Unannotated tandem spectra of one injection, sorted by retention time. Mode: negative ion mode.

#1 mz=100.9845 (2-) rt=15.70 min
56.9947: 1.00
60.8699: 0.03
60.9920: 0.55
64.4272: 0.04
69.7005: 0.03
69.9367: 0.03
72.8004: 0.04
72.8793: 0.04
72.8900: 0.04
74.4799: 0.04
75.9703: 0.04
76.0954: 0.04
76.1081: 0.04
76.1528: 0.04
76.1717: 0.05
82.8403: 0.03
83.0562: 0.04
83.2359: 0.04
91.2154: 0.04
95.7754: 0.03
105.8213: 0.03
106.1152: 0.03

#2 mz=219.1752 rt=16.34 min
58.9393: 0.01
75.9416: 0.01
107.8865: 0.01
133.0650: 0.01
155.9890: 0.01
219.1755: 1.00

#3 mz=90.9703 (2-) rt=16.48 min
59.0127: 0.02
59.9662: 0.10
74.9897: 1.00
75.9611: 0.04
90.9703: 0.15
93.0003: 0.78

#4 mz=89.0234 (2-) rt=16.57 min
50.6156: 0.01
54.1327: 0.01
60.7995: 0.01
69.8420: 0.01
69.8770: 0.01
69.8919: 0.01
71.0126: 0.02
72.9740: 0.01
76.2022: 0.01
83.1584: 0.01
86.3731: 0.01
87.0075: 0.02
89.0234: 1.00
95.6297: 0.01

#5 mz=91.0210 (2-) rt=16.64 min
59.0123: 0.02
59.9662: 0.12
74.9897: 1.00
75.9613: 0.04
91.0211: 0.18
93.0003: 0.74

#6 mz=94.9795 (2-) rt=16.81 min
76.9690: 1.00
94.9796: 0.42

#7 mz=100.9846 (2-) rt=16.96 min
56.9947: 1.00
58.9435: 0.04
60.9920: 0.58
69.7631: 0.04
69.9040: 0.04
70.7056: 0.05
72.7742: 0.04
72.8370: 0.04
72.8512: 0.03
72.9107: 0.05
72.9149: 0.04
75.8963: 0.04
76.0516: 0.04
76.0911: 0.04
76.1151: 0.04
76.2203: 0.03
77.9536: 0.04
79.5414: 0.04
83.2254: 0.03
87.2840: 0.03
96.2394: 0.04
107.8875: 0.04

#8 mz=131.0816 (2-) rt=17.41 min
50.7514: 0.01
64.5655: 0.01
69.7989: 0.02
72.9137: 0.02
75.8330: 0.01
75.8612: 0.01
75.9453: 0.02
75.9661: 0.02
75.9974: 0.02
76.1193: 0.02
76.1780: 0.01
76.1887: 0.02
76.2421: 0.02
76.2465: 0.02
79.4241: 0.02
83.0598: 0.03
83.1930: 0.02
105.9677: 0.02
121.8021: 0.02
131.0818: 1.00
133.7431: 0.02

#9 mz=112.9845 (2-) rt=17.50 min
68.9947: 1.00
77.9459: 0.02
112.9842: 0.06

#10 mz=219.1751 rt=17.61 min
58.9490: 0.01
82.9145: 0.01
82.9207: 0.01
82.9261: 0.01
84.0664: 0.01
86.9754: 0.01
121.8553: 0.01
155.8493: 0.01
184.1313: 0.01
197.1865: 0.01
219.1755: 1.00

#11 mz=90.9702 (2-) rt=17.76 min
59.0125: 0.02
59.9661: 0.11
74.9897: 1.00
75.9609: 0.06
90.9703: 0.17
93.0003: 0.69

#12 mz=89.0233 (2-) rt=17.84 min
58.9395: 0.01
61.3586: 0.01
69.6936: 0.01
71.0125: 0.03
72.7977: 0.01
72.8916: 0.01
73.0297: 0.01
75.9719: 0.01
82.8573: 0.01
83.0598: 0.01
83.2438: 0.01
83.4523: 0.01
84.4308: 0.01
86.3703: 0.01
87.0078: 0.02
89.0234: 1.00
95.6487: 0.01
96.2343: 0.01
97.3368: 0.01
101.5047: 0.01
105.9103: 0.01

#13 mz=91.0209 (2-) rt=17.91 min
59.9663: 0.11
74.9897: 1.00
75.9614: 0.05
91.0212: 0.18
93.0004: 0.73

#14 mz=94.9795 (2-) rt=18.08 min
76.9690: 1.00
94.9796: 0.43

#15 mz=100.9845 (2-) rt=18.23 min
56.9947: 1.00
60.9921: 0.46
66.9777: 0.03
69.7848: 0.03
69.8242: 0.03
69.8450: 0.03
75.9095: 0.03
75.9208: 0.04
75.9373: 0.03
75.9421: 0.03
75.9467: 0.03
75.9676: 0.04
75.9810: 0.04
79.3296: 0.04
79.4717: 0.04
82.9779: 0.04
83.0307: 0.03
83.0471: 0.03
90.9775: 0.03
95.7138: 0.04
107.8774: 0.03
117.5412: 0.03

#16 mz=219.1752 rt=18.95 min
69.9246: 0.01
75.8945: 0.01
75.9440: 0.01
76.0037: 0.01
76.0086: 0.01
76.0389: 0.01
76.0534: 0.01
77.9517: 0.01
83.0717: 0.01
83.0781: 0.01
87.0405: 0.01
156.0444: 0.01
219.1755: 1.00

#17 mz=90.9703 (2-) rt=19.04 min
59.0125: 0.02
59.9662: 0.12
74.9898: 1.00
75.9611: 0.06
90.9704: 0.19
93.0004: 0.75

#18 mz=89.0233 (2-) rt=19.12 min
57.3346: 0.01
61.6383: 0.01
69.8211: 0.01
71.0125: 0.03
72.8253: 0.01
75.9757: 0.01
76.0034: 0.01
77.9500: 0.01
87.0074: 0.02
89.0234: 1.00
95.6753: 0.01

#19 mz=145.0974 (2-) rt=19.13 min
70.7066: 0.01
83.4138: 0.01
84.7022: 0.01
86.3750: 0.02
96.2379: 0.01
107.8922: 0.01
121.7995: 0.01
133.6840: 0.02
145.0975: 1.00
155.9237: 0.02

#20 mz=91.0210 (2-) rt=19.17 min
59.0125: 0.02
59.9662: 0.11
74.9897: 1.00
75.9613: 0.06
91.0211: 0.19
93.0004: 0.71

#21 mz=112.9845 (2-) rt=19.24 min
68.9947: 1.00
112.9841: 0.05

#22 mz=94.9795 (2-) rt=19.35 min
76.9690: 1.00
94.9797: 0.40

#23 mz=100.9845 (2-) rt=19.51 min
52.1674: 0.04
56.9947: 1.00
60.9920: 0.52
69.2264: 0.04
69.4914: 0.04
69.5104: 0.04
69.5550: 0.05
69.5624: 0.05
72.5703: 0.05
75.7357: 0.07
75.7402: 0.05
77.9478: 0.04
79.0498: 0.06
79.1420: 0.06
79.1465: 0.05
82.7034: 0.05
82.7787: 0.06
82.8054: 0.05
86.3714: 0.05
86.6771: 0.04
96.2372: 0.04
107.8877: 0.06

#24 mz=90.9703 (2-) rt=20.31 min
59.9662: 0.10
74.9897: 1.00
75.9610: 0.05
90.9704: 0.18
93.0004: 0.72

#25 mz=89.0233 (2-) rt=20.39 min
53.2884: 0.01
66.9562: 0.01
69.7194: 0.01
71.0124: 0.02
72.7172: 0.01
75.7944: 0.01
75.8392: 0.01
75.8945: 0.01
87.0074: 0.01
89.0234: 1.00
96.2325: 0.01
100.1691: 0.01
100.4099: 0.01
105.6257: 0.01

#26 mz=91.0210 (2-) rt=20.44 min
59.0126: 0.02
59.9662: 0.11
74.9897: 1.00
75.9615: 0.05
91.0211: 0.17
93.0004: 0.75

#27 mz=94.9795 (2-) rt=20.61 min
76.9690: 1.00
94.9796: 0.41

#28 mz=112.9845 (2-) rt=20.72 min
68.9947: 1.00
112.9839: 0.06

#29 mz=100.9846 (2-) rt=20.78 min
56.9947: 1.00
59.9345: 0.03
60.9921: 0.54
61.8905: 0.03
66.8700: 0.06
69.2951: 0.03
69.6832: 0.04
69.6872: 0.04
72.6392: 0.04
72.6819: 0.04
72.8265: 0.04
75.8694: 0.04
75.8782: 0.04
82.8763: 0.04
83.1050: 0.04
86.3623: 0.04
105.5215: 0.03

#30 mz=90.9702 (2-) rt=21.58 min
59.0128: 0.02
59.9662: 0.10
74.9897: 1.00
75.9613: 0.05
90.9703: 0.20
93.0004: 0.73

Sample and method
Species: Homo sapiens
Acquired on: Thermo Q Exactive HF hybrid Orbitrap
Preparation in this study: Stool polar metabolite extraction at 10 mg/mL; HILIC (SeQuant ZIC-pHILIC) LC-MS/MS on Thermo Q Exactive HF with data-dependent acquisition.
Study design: Global polar stool metabolomics in children at high risk of peanut allergy, comparing those who developed peanut allergy with those who stayed tolerant. Stool was sampled in infancy and again in mid-childhood from the same children.
Material: feces
Time: infancy
Clinical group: not peanut allergic (tolerant)
This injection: allergic infant: Tolerant infant
Dataset: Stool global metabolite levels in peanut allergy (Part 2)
